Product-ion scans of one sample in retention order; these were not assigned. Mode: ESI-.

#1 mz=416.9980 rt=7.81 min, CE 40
mass	63.8860	80.0205	83.9299	116.9951	290.9868	316.9936	376.9858	397.9018	416.9962
height	0.27	0.26	0.32	0.30	0.33	0.33	0.45	0.33	1.00

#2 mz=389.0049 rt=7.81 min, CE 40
mass	116.9269	219.1221	219.1695	274.8854	288.9910	302.9875	368.9944	374.1867
height	0.86	1.00	0.50	0.57	0.56	0.56	0.51	0.59

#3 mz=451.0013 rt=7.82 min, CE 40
mass	53.9399	110.9747	117.0399	152.9945	180.9449	219.8110	253.2178	283.2643	306.9811	369.4500
height	0.14	0.32	0.15	0.18	0.14	1.00	0.63	0.24	0.24	0.18

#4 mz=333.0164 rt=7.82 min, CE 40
mass	61.9874	63.0746	112.9846	129.9751	188.9974	196.8685	219.0785	219.1045	264.9900	312.9899
height	0.18	0.12	0.62	0.19	0.18	0.25	0.31	1.00	0.25	0.29

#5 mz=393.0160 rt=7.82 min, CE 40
mass	68.9816	115.9196	220.2361	220.2625	334.8360	352.9865	372.9908
height	0.33	0.43	1.00	0.96	0.37	0.38	0.79

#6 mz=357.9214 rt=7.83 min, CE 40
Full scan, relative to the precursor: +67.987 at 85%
mass	73.6452	79.2242	133.6826	218.5571	241.5679
height	0.10	0.09	0.10	1.00	0.09

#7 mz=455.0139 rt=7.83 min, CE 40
mass	78.9577	90.0422	112.9841	152.9948	225.1855	226.1888	227.1930	290.9859	360.3838
height	0.11	0.03	0.07	0.15	0.63	1.00	0.11	0.04	0.04

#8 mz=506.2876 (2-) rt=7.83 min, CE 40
mass	78.9578	79.5878	141.8844	152.9947	196.0390	218.1189	218.1621	218.2052	224.8346	253.2173	254.2204	255.2340	263.2622	267.2331	268.2374	295.2622	386.1436	506.2871
height	0.74	0.18	0.17	0.76	0.26	0.26	0.25	0.55	0.33	0.49	0.28	0.43	0.21	1.00	0.34	0.18	0.20	0.67

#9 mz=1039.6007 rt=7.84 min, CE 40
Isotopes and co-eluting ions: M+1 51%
mass	78.9578	96.9685	115.9194	152.9946	219.2099	219.2374	267.2328	268.2359	424.1867	739.3326	1007.5783	1008.5806	1039.5936
height	1.00	0.06	0.04	0.87	0.10	0.14	0.52	0.04	0.03	0.04	0.46	0.03	0.04

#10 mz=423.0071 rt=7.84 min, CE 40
mass	78.9578	140.0106	196.0371	225.1857	226.1887
height	0.16	0.04	0.09	1.00	0.21

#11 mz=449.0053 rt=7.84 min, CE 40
mass	104.1264	281.2130	281.2470	286.3426	384.8277	429.0008
height	0.42	1.00	0.56	0.51	0.43	0.51

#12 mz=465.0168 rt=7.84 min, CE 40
mass	59.0125	78.9578	90.9323	115.9192	188.8741	196.0386	219.8784	219.9042	267.2328	268.2363	269.2128	295.2646	296.2675	297.2430	425.0053
height	0.14	0.21	0.13	0.08	0.06	0.08	0.17	0.17	1.00	0.16	0.21	0.08	0.21	0.39	0.07

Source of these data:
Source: Edwardsiella tarda
Mass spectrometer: Agilent 6470A
Sample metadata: material: Bacterial cells; treatment: exogenous L-arginine; time: 5 h; strain: ATCC 15947; medium: M9 minimal medium; chromatography: Normal phase; Agilent ZORBAX Eclipse Plus C18 (100 x 2.1 mm, 3.5 µm)
Study: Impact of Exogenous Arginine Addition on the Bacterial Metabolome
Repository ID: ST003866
